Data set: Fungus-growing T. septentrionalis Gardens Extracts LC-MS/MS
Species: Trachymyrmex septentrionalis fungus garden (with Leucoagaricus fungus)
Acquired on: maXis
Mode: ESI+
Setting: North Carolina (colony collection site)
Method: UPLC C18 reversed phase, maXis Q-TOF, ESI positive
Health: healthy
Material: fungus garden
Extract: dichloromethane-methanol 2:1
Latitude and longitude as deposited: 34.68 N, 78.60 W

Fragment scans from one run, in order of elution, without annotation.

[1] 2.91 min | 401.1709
mz,intensity
170.064,139
184.076,178
206.123,140
212.073,999
248.072,204
262.096,212
263.089,141
306.116,442
310.147,158
323.142,538
324.144,277
353.152,792
354.154,281
370.152,528

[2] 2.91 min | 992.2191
mz,intensity
166.831,27
340.185,124
341.179,58
371.153,85
371.196,999
371.254,23
372.200,179
377.136,31
411.037,29
417.177,25
467.570,46
469.217,25
600.255,23
622.028,33

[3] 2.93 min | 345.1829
mz,intensity
96.082,117
107.045,99
113.025,124
123.080,237
147.043,98
153.094,94
153.116,118
160.076,90
187.099,153
193.089,106
201.123,99
229.052,98
327.171,213
345.180,999

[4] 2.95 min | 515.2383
mz,intensity
145.064,212
166.089,162
167.070,212
184.088,162
205.128,180
223.059,192
250.110,226
268.114,244
269.161,176
279.128,200
322.167,935
323.170,224
353.192,999
425.140,166

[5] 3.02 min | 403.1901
mz,intensity
148.080,150
175.075,132
195.099,145
214.108,188
229.117,196
243.133,140
251.045,129
282.132,126
285.151,158
311.137,241
361.016,130
372.165,261
401.171,999
403.188,148

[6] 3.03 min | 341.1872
mz,intensity
136.086,164
159.115,181
189.093,162
212.075,190
243.169,180
248.105,155
261.119,243
262.120,149
274.133,155
275.142,164
301.089,160
301.147,168
308.157,416
341.186,999

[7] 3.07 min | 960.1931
mz,intensity
131.086,11
308.153,219
309.160,39
339.171,999
340.175,226
341.177,23

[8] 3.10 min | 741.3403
mz,intensity
294.171,15
304.158,20
322.129,12
322.166,360
322.262,13
323.172,132
324.170,38
352.103,24
353.187,999
353.296,11
354.132,13
354.189,161
355.191,15
523.100,11

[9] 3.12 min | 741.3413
mz,intensity
111.092,17
123.020,18
291.138,17
304.157,23
322.168,398
322.250,18
323.176,90
342.019,17
353.136,39
353.186,999
354.192,180
355.194,26
401.198,21
724.201,18

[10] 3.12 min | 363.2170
mz,intensity
155.070,331
155.088,285
161.095,255
162.054,257
163.068,366
175.062,271
176.074,999
177.077,559
214.085,264
215.143,633
225.129,468
233.151,274
240.112,338
269.156,313

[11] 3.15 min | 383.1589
mz,intensity
95.087,218
164.078,268
177.056,191
180.105,360
181.102,279
203.065,331
221.127,224
223.094,360
243.133,235
248.110,377
249.115,400
291.150,999
307.143,306
381.191,231

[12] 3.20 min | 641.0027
mz,intensity
279.036,275
305.051,330
319.001,246
325.160,248
353.193,351
354.184,346
367.168,225
391.986,251
403.212,254
428.117,270
602.015,999
603.047,307
606.174,248
641.002,357
